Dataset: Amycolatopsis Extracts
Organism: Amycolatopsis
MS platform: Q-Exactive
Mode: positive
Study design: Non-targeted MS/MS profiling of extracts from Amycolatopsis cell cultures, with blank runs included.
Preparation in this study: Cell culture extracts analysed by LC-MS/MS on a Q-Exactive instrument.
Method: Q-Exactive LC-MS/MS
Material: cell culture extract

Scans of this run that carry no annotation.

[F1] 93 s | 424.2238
- 130.1591 (44);
- 164.0711 (1);
- 186.0784 (6);
- 201.0657 (1);
- 213.0663 (5);
- 214.0736 (12);
- 231.0767 (2);
- 245.0377 (3);
- 247.0169 (4);
- 262.0404 (22);
- 263.0478 (9);
- 277.0637 (37);
- 280.0505 (22);
- 295.0742 (100)

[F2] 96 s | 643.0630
- 289.0270 (2);
- 305.0210 (2);
- 315.9565 (2);
- 318.9837 (2);
- 334.9765 (9);
- 336.9934 (9);
- 337.9655 (2);
- 338.0025 (2);
- 348.9943 (4);
- 350.9733 (2);
- 351.9835 (2);
- 352.9901 (9);
- 364.9888 (2);
- 367.0044 (11);
- 503.0623 (5);
- 531.0404 (4);
- 534.0317 (4);
- 549.0545 (13);
- 550.0174 (3);
- 565.0530 (5);
- 567.0672 (1);
- 592.0170 (5);
- 595.0054 (5);
- 597.9911 (2);
- 610.0286 (2);
- 613.0150 (19);
- 628.0386 (100);
- 643.0621 (56)

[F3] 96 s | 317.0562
- 236.0556 (3);
- 253.0585 (2);
- 285.0299 (3);
- 287.0094 (26);
- 302.0327 (100);
- 317.0565 (80)

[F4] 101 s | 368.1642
- 111.0220 (2);
- 158.8047 (2);
- 185.0727 (2);
- 186.0789 (7);
- 191.0269 (2);
- 213.0661 (4);
- 214.0734 (20);
- 215.0803 (2);
- 217.0631 (2);
- 245.0380 (3);
- 247.0175 (3);
- 262.0402 (22);
- 263.0483 (8);
- 277.0640 (45);
- 280.0510 (26);
- 295.0742 (100);
- 322.3426 (2);
- 323.1295 (2);
- 368.1694 (3)

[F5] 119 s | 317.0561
- 158.1180 (2);
- 236.0558 (2);
- 272.0948 (3);
- 287.0092 (22);
- 302.0326 (100);
- 317.0567 (75)

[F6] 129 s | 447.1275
- 87.0441 (1);
- 89.0597 (4);
- 103.0391 (7);
- 104.0424 (1);
- 133.0863 (3);
- 134.0894 (2);
- 140.0687 (7);
- 149.0234 (3);
- 186.0781 (2);
- 187.0833 (1);
- 213.0653 (1);
- 214.0731 (2);
- 215.0773 (4);
- 245.0361 (1);
- 247.0158 (2);
- 251.0416 (3);
- 262.0409 (5);
- 263.0448 (10);
- 264.0503 (5);
- 267.0587 (3);
- 268.0691 (100);
- 277.0644 (7);
- 278.0670 (12);
- 280.0506 (6);
- 281.0537 (5);
- 295.0753 (7);
- 296.0778 (14);
- 429.1294 (1)

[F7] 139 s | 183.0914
- 81.0700 (3);
- 90.9478 (5);
- 91.0543 (3);
- 95.0491 (6);
- 95.0857 (4);
- 97.9687 (2);
- 105.0335 (3);
- 109.1013 (2);
- 113.9638 (70);
- 123.0442 (7);
- 123.0804 (2);
- 125.0599 (2);
- 128.0545 (2);
- 129.0518 (6);
- 131.9743 (27);
- 137.0597 (100);
- 138.0570 (9);
- 141.9587 (15);
- 147.1169 (2);
- 151.0469 (3);
- 154.9903 (2);
- 155.0703 (4);
- 159.9693 (17);
- 160.0520 (76);
- 165.0549 (5);
- 165.0908 (2);
- 169.0573 (23);
- 183.0917 (47)

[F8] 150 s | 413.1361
- 78.9528 (2);
- 140.0689 (2);
- 167.1307 (2);
- 223.0839 (3);
- 241.1328 (14);
- 242.8061 (2);
- 249.0337 (32);
- 251.0781 (12);
- 253.0422 (2);
- 267.0432 (30);
- 267.0740 (100);
- 297.1575 (2);
- 326.1029 (2);
- 335.8001 (2)

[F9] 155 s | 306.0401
- 84.9599 (3);
- 183.0808 (2);
- 197.0962 (1);
- 199.0754 (2);
- 201.0910 (15);
- 211.0755 (5);
- 219.1021 (4);
- 225.0912 (13);
- 227.0706 (2);
- 227.1066 (1);
- 228.1018 (3);
- 229.0861 (76);
- 243.1015 (2);
- 245.0807 (4);
- 246.1125 (2);
- 247.0967 (6);
- 253.0861 (6);
- 270.1125 (8);
- 271.0965 (5);
- 275.9933 (15);
- 288.1228 (32);
- 291.0169 (94);
- 306.0402 (100)

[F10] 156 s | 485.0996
- 151.0393 (9);
- 193.0498 (6);
- 201.0912 (2);
- 202.0475 (3);
- 215.0343 (2);
- 219.0294 (3);
- 225.0914 (3);
- 229.0861 (20);
- 243.0289 (8);
- 245.0071 (2);
- 253.0860 (2);
- 261.0392 (14);
- 270.1122 (2);
- 271.0968 (2);
- 275.9926 (4);
- 287.0180 (3);
- 288.1230 (22);
- 291.0170 (40);
- 306.0404 (100);
- 306.1178 (9);
- 435.0715 (6);
- 453.0808 (2)

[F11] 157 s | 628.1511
- 90.9768 (7);
- 141.0550 (6);
- 180.0397 (91);
- 198.0502 (2);
- 202.0475 (100);
- 224.0298 (86);
- 270.0346 (5);
- 303.0404 (2);
- 381.1061 (5);
- 403.0874 (7);
- 449.1346 (2)

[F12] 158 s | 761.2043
- 95.8751 (2);
- 180.0398 (99);
- 202.0483 (13);
- 202.0645 (2);
- 224.0298 (100);
- 232.7816 (2);
- 403.0891 (9);
- 497.0976 (2);
- 569.3777 (2)

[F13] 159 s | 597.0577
- 85.0269 (4);
- 85.8683 (5);
- 160.8287 (6);
- 198.0765 (5);
- 232.7995 (5);
- 289.8128 (5);
- 350.9969 (9);
- 460.0246 (25);
- 475.0552 (79);
- 491.0852 (7);
- 529.9537 (6);
- 553.0663 (6);
- 582.0362 (6);
- 597.0579 (100)

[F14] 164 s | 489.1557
- 119.0606 (12);
- 143.0605 (4);
- 144.0685 (8);
- 158.0479 (2);
- 159.0555 (2);
- 171.0553 (2);
- 172.0633 (10);
- 199.0498 (2);
- 200.0582 (75);
- 201.0656 (9);
- 215.0453 (100);
- 217.0612 (16);
- 219.0770 (5);
- 229.0609 (2);
- 232.0481 (31);
- 244.0728 (5);
- 245.0572 (3);
- 245.0795 (57);
- 247.0712 (4);
- 297.0866 (22);
- 358.1060 (3);
- 373.1310 (2);
- 397.0941 (2);
- 401.1245 (7);
- 429.1196 (23);
- 446.1464 (74);
- 472.1259 (19);
- 489.1519 (12)

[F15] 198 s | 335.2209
- 88.1197 (4);
- 91.0543 (22);
- 92.0578 (9);
- 94.1305 (5);
- 229.0491 (39);
- 243.2155 (17);
- 272.1000 (8);
- 275.0539 (23);
- 303.0923 (6);
- 335.2199 (100)

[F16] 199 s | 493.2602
- 131.0705 (3);
- 145.0496 (3);
- 163.0729 (11);
- 177.0884 (100);
- 207.0990 (64);
- 253.1408 (4);
- 269.1360 (1);
- 283.1510 (22);
- 301.1608 (3);
- 323.1454 (5);
- 341.1569 (1);
- 353.1166 (1);
- 353.1569 (17);
- 371.1657 (3)

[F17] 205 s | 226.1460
- 84.9599 (12);
- 87.9661 (1);
- 114.9560 (2);
- 117.9793 (5);
- 138.0122 (2);
- 143.9965 (4);
- 155.9742 (1);
- 161.9692 (5);
- 162.0067 (7);
- 180.1379 (2);
- 183.0914 (4);
- 184.9691 (2);
- 204.8584 (1);
- 211.1232 (99);
- 226.1457 (100)

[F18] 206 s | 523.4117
- 79.0614 (3);
- 89.0601 (4);
- 100.0754 (4);
- 168.1384 (100);
- 177.0882 (49);
- 190.8441 (4);
- 207.0994 (28);
- 283.1518 (6);
- 323.1423 (4);
- 353.1562 (5);
- 523.4100 (16)

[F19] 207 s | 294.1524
- 87.0805 (1);
- 105.0181 (4);
- 115.0394 (1);
- 129.0179 (5);
- 133.0497 (9);
- 157.0497 (100);
- 159.1168 (2);
- 182.0819 (1);
- 185.0446 (1);
- 187.1115 (5);
- 203.0913 (22);
- 213.0758 (1);
- 216.1389 (1);
- 230.0782 (1);
- 247.0846 (2);
- 248.0884 (2);
- 277.1270 (1)

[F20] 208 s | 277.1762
- 93.0698 (1);
- 105.0180 (2);
- 105.0700 (1);
- 129.0182 (4);
- 133.0497 (7);
- 136.1200 (1);
- 150.0205 (1);
- 151.0752 (1);
- 157.0142 (1);
- 157.0496 (57);
- 168.9948 (1);
- 200.0928 (11);
- 201.0965 (40);
- 203.0913 (2);
- 216.1138 (1);
- 217.0853 (1);
- 235.1689 (2);
- 259.1323 (2);
- 277.1771 (100)

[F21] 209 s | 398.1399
- 80.0589 (2);
- 142.8179 (3);
- 182.1556 (3);
- 193.0242 (3);
- 200.0700 (4);
- 201.0639 (24);
- 218.0815 (6);
- 219.0811 (11);
- 223.9569 (3);
- 229.0596 (20);
- 246.0761 (18);
- 247.0715 (71);
- 251.0481 (53);
- 252.0513 (100);
- 289.2847 (4);
- 360.7320 (3);
- 370.1544 (3);
- 398.1366 (37)

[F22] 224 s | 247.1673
- 81.0699 (1);
- 83.0854 (1);
- 124.0870 (100);
- 148.0869 (2);
- 158.0480 (3);
- 165.1136 (1);
- 181.1784 (2);
- 186.0430 (1);
- 201.0660 (26);
- 202.0694 (13);
- 206.1410 (1);
- 219.0763 (11);
- 220.0801 (6);
- 227.1836 (2);
- 229.0603 (6);
- 229.1891 (6);
- 230.0639 (4);
- 247.1676 (5)

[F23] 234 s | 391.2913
- 96.0444 (34);
- 97.1014 (2);
- 107.0856 (4);
- 124.1121 (2);
- 131.0580 (2);
- 135.0801 (2);
- 149.0235 (100);
- 163.0570 (2);
- 167.0341 (12);
- 170.1175 (3);
- 180.0672 (1);
- 279.2327 (2);
- 391.2961 (60)

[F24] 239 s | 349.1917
- 77.9208 (4);
- 117.0383 (4);
- 137.9841 (3);
- 141.9950 (4);
- 175.0628 (16);
- 184.0994 (4);
- 242.7977 (4);
- 278.1022 (5);
- 289.1340 (29);
- 306.1355 (100);
- 307.2367 (6);
- 330.9125 (4);
- 332.1933 (32);
- 349.1938 (51)

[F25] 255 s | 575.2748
- 89.0598 (3);
- 133.0861 (2);
- 136.8275 (2);
- 141.8281 (2);
- 143.9636 (2);
- 234.0397 (35);
- 241.9023 (2);
- 319.2920 (3);
- 404.9460 (2);
- 414.2294 (19);
- 440.2055 (44);
- 442.2229 (100);
- 575.2722 (25)

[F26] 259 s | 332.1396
- 95.0857 (1);
- 120.9095 (10);
- 122.9251 (68);
- 140.9359 (15);
- 148.9406 (2);
- 149.0596 (11);
- 176.9723 (15);
- 177.9889 (2);
- 178.9877 (100);
- 194.9827 (2);
- 195.9990 (2);
- 196.9982 (97);
- 220.0146 (7);
- 235.0502 (25);
- 251.2006 (2);
- 253.0622 (7);
- 297.1800 (1);
- 308.8990 (2)

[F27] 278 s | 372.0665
- 98.9843 (100);
- 174.9923 (46);
- 251.0004 (27);
- 327.0077 (13)

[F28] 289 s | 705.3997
- 89.0599 (3);
- 133.0863 (3);
- 177.0884 (100);
- 190.1636 (2);
- 207.0991 (92);
- 253.1396 (7);
- 269.1343 (3);
- 283.1508 (61);
- 301.1618 (10);
- 307.1125 (2);
- 329.1946 (3);
- 337.2052 (2);
- 359.2043 (3);
- 376.6523 (2);
- 377.2152 (6);
- 457.3082 (2);
- 462.2979 (2);
- 629.2340 (2)

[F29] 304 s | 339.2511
- 100.0758 (100);
- 107.0857 (1);
- 109.1010 (1);
- 151.1124 (2);
- 170.1178 (4);
- 252.2686 (1);
- 277.2160 (6);
- 280.3003 (1);
- 294.2420 (4);
- 321.1830 (2);
- 322.3102 (6);
- 339.2512 (50)

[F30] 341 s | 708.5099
- 89.0598 (2);
- 327.0777 (10);
- 383.1411 (27);
- 439.2036 (56);
- 495.2661 (100);
- 551.3289 (52);
- 607.3916 (57);
- 663.4543 (48)

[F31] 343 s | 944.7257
- 134.0963 (2);
- 210.1280 (9);
- 211.1321 (3);
- 281.2132 (2);
- 282.2214 (75);
- 327.0781 (9);
- 383.1410 (29);
- 439.2037 (55);
- 495.2663 (100);
- 551.3289 (54);
- 607.3918 (58);
- 663.4544 (38)

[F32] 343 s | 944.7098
- 134.0958 (2);
- 170.0963 (1);
- 210.1279 (11);
- 211.1323 (3);
- 281.2143 (2);
- 282.2214 (74);
- 327.0780 (9);
- 383.1409 (24);
- 439.2036 (50);
- 495.2661 (100);
- 551.3290 (51);
- 607.3916 (53);
- 663.4547 (38)

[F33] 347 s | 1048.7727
- 81.0702 (1);
- 95.0860 (1);
- 97.1013 (1);
- 102.0915 (5);
- 175.1479 (1);
- 310.3096 (15);
- 311.2947 (2);
- 327.0787 (9);
- 383.1414 (27);
- 385.2558 (5);
- 386.2570 (2);
- 386.3641 (10);
- 439.2042 (52);
- 489.1035 (1);
- 495.2661 (100);
- 551.3293 (51);
- 607.2995 (2);
- 607.3922 (52);
- 663.4546 (41);
- 678.5124 (1);
- 686.4395 (1);
- 941.6036 (1);
- 967.8826 (1)

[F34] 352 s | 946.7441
- 284.2942 (2);
- 327.0782 (8);
- 383.1412 (26);
- 439.2036 (52);
- 495.2661 (100);
- 551.3289 (47);
- 607.3918 (48);
- 663.4544 (30)

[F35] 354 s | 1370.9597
- 327.0776 (3);
- 383.1410 (15);
- 439.2036 (46);
- 495.2662 (100);
- 551.3289 (53);
- 607.3917 (53);
- 663.4544 (83);
- 708.5119 (9)

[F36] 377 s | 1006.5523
- 105.0701 (1);
- 117.0911 (1);
- 133.1009 (1);
- 147.1170 (21);
- 161.1331 (1);
- 255.2514 (1);
- 266.8501 (1);
- 415.0883 (2);
- 453.1397 (1);
- 455.1532 (1);
- 491.1157 (2);
- 499.1457 (2);
- 510.1661 (1);
- 547.1830 (2);
- 566.2263 (4);
- 575.1763 (8);
- 603.2461 (5);
- 612.2347 (8);
- 631.2405 (18);
- 673.3231 (2);
- 687.3020 (29);
- 763.3394 (6);
- 772.3871 (12);
- 818.3930 (20);
- 819.3953 (14);
- 875.4557 (18);
- 950.4888 (2);
- 1006.5534 (100)

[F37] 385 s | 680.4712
- 81.0701 (1);
- 85.1013 (4);
- 89.0598 (6);
- 95.0857 (2);
- 117.0911 (1);
- 133.0860 (2);
- 147.0806 (1);
- 161.0962 (1);
- 189.0904 (2);
- 199.1693 (100);
- 207.1009 (1);
- 231.1374 (1);
- 245.1532 (1);
- 263.1647 (1);
- 273.1492 (1);
- 327.0773 (7);
- 383.1413 (16);
- 438.9053 (1);
- 439.2040 (34);
- 459.3790 (1);
- 491.0084 (1);
- 495.2659 (66);
- 551.3294 (28);
- 607.3903 (32);
- 607.4791 (2);
- 663.4552 (23)

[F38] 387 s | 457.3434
- 81.0703 (40);
- 95.0855 (36);
- 120.9665 (40);
- 122.1102 (33);
- 201.1630 (30);
- 233.0902 (35);
- 349.2381 (28);
- 407.3713 (33);
- 412.3707 (100);
- 416.3088 (46)

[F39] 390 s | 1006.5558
- 108.9824 (2);
- 123.1476 (3);
- 130.8848 (2);
- 147.1172 (19);
- 159.9981 (2);
- 173.1171 (3);
- 255.9690 (2);
- 314.2959 (2);
- 364.6655 (3);
- 415.0855 (3);
- 547.1852 (4);
- 566.2244 (4);
- 575.1779 (5);
- 612.2361 (3);
- 631.2390 (18);
- 687.3029 (28);
- 763.3349 (4);
- 772.3934 (9);
- 818.4005 (16);
- 819.3931 (10);
- 875.4580 (18);
- 1006.5559 (100)

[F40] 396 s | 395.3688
- 81.0702 (3);
- 83.0606 (100);
- 83.0858 (1);
- 95.0856 (3);
- 97.1012 (1);
- 109.1013 (3);
- 121.1012 (1);
- 123.1168 (1);
- 125.0710 (14);
- 135.1170 (1);
- 143.0816 (4);
- 149.1328 (1);
- 345.3518 (1);
- 395.3674 (11)

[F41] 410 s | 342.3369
- 85.1012 (2);
- 87.0443 (12);
- 90.0551 (100);
- 196.9678 (1);
- 342.3408 (65)

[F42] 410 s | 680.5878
- 79.9739 (3);
- 85.1013 (5);
- 87.0439 (4);
- 89.0598 (93);
- 95.0852 (5);
- 106.9680 (3);
- 127.1209 (4);
- 133.0860 (79);
- 177.1127 (19);
- 179.1083 (5);
- 221.1381 (4);
- 263.1639 (7);
- 283.1723 (4);
- 309.1704 (25);
- 327.0784 (6);
- 327.2016 (56);
- 368.9941 (4);
- 383.1405 (21);
- 439.2042 (61);
- 477.3932 (7);
- 495.2657 (100);
- 551.3268 (49);
- 561.4504 (51);
- 607.3924 (51);
- 617.5152 (53);
- 663.4512 (37)

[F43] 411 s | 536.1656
- 91.0574 (9);
- 149.0449 (17);
- 167.0555 (27);
- 221.0843 (3);
- 223.0639 (4);
- 225.0431 (5);
- 239.0950 (8);
- 281.0504 (11);
- 283.0299 (5);
- 297.0822 (1);
- 299.0612 (100);
- 341.0176 (1);
- 344.9767 (16);
- 359.0288 (10);
- 415.0367 (15);
- 503.1079 (5)

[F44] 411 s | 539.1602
- 91.0574 (29);
- 149.0449 (20);
- 150.0448 (9);
- 151.0413 (7);
- 167.0555 (46);
- 168.0557 (22);
- 169.0521 (18);
- 239.0951 (8);
- 240.0957 (8);
- 241.0922 (6);
- 282.0509 (9);
- 283.0517 (8);
- 284.0536 (6);
- 285.0284 (6);
- 299.0611 (51);
- 300.0617 (84);
- 301.0590 (100);
- 302.0594 (84);
- 345.9752 (8);
- 346.9743 (17);
- 347.9748 (19);
- 360.0285 (6);
- 361.0263 (8);
- 362.0269 (12);
- 417.0352 (10);
- 418.0351 (28);
- 447.3477 (6);
- 506.1064 (18)

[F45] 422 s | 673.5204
- 96.0557 (2);
- 177.0883 (100);
- 179.1038 (2);
- 193.1196 (72);
- 209.1509 (7);
- 265.1769 (30);
- 281.2083 (2);
- 337.2343 (49);
- 353.2665 (4);
- 355.2458 (2);
- 409.2921 (3);
- 425.3242 (12);
- 497.3817 (16);
- 673.5165 (2)

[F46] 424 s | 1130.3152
- 91.0574 (100);
- 149.0455 (23);
- 167.0555 (53);
- 221.0842 (19);
- 225.0427 (47);
- 226.0427 (14);
- 227.0222 (6);
- 239.0948 (86);
- 240.0962 (19);
- 241.0927 (16);
- 281.0500 (13);
- 283.0297 (5);
- 285.0092 (36);
- 299.0614 (89);
- 300.0602 (29);
- 301.0587 (25);
- 344.9778 (5);
- 355.0710 (56);
- 356.0709 (19);
- 357.0675 (25);
- 359.0290 (64);
- 360.0288 (17);
- 361.0255 (15);
- 418.9943 (6);
- 429.0892 (27);
- 430.0876 (8);
- 431.0888 (13);
- 447.3473 (7)

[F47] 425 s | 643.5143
- 81.0699 (3);
- 83.0856 (2);
- 95.0857 (3);
- 97.1012 (2);
- 135.1166 (2);
- 177.0884 (100);
- 179.1040 (4);
- 191.1037 (2);
- 193.1197 (89);
- 209.1511 (8);
- 245.2269 (3);
- 263.2359 (3);
- 265.1765 (3);
- 297.2245 (13);
- 309.2785 (7);
- 337.2344 (46);
- 353.2661 (5);
- 355.2459 (2);
- 409.2938 (2);
- 497.3813 (31);
- 515.3934 (2);
- 587.4581 (2);
- 643.5144 (6)

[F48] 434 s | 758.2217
- 91.0575 (37);
- 114.0736 (1);
- 149.0449 (14);
- 167.0555 (33);
- 221.0843 (7);
- 225.0432 (18);
- 227.0219 (3);
- 239.0950 (26);
- 268.9792 (2);
- 281.0503 (10);
- 283.0306 (5);
- 285.0093 (9);
- 295.1025 (2);
- 299.0613 (100);
- 341.0196 (3);
- 342.9979 (3);
- 344.9771 (16);
- 355.0699 (16);
- 359.0289 (40);
- 415.0370 (14);
- 418.9947 (2);
- 429.0890 (13);
- 447.3464 (3);
- 503.1082 (11)

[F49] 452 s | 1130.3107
- 91.0575 (94);
- 149.0453 (26);
- 167.0556 (57);
- 168.0568 (7);
- 221.0849 (24);
- 225.0433 (49);
- 226.0444 (5);
- 227.0216 (6);
- 239.0955 (88);
- 240.0963 (21);
- 241.0916 (17);
- 281.0496 (14);
- 285.0088 (33);
- 295.1031 (13);
- 299.0613 (100);
- 300.0625 (34);
- 301.0592 (22);
- 344.9778 (15);
- 355.0704 (65);
- 356.0707 (33);
- 357.0683 (20);
- 359.0283 (60);
- 360.0309 (25);
- 361.0252 (20);
- 373.0811 (7);
- 429.0891 (36);
- 430.0900 (13);
- 431.0884 (15)

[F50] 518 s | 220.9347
- 90.9767 (100);
- 95.0856 (3);
- 107.0855 (4);
- 109.1013 (5);
- 111.0804 (12);
- 121.0649 (4);
- 133.1006 (3);
- 137.0958 (6);
- 138.8411 (3);
- 153.0913 (4);
- 161.0962 (4);
- 165.0915 (12);
- 193.1589 (15);
- 198.0012 (3)
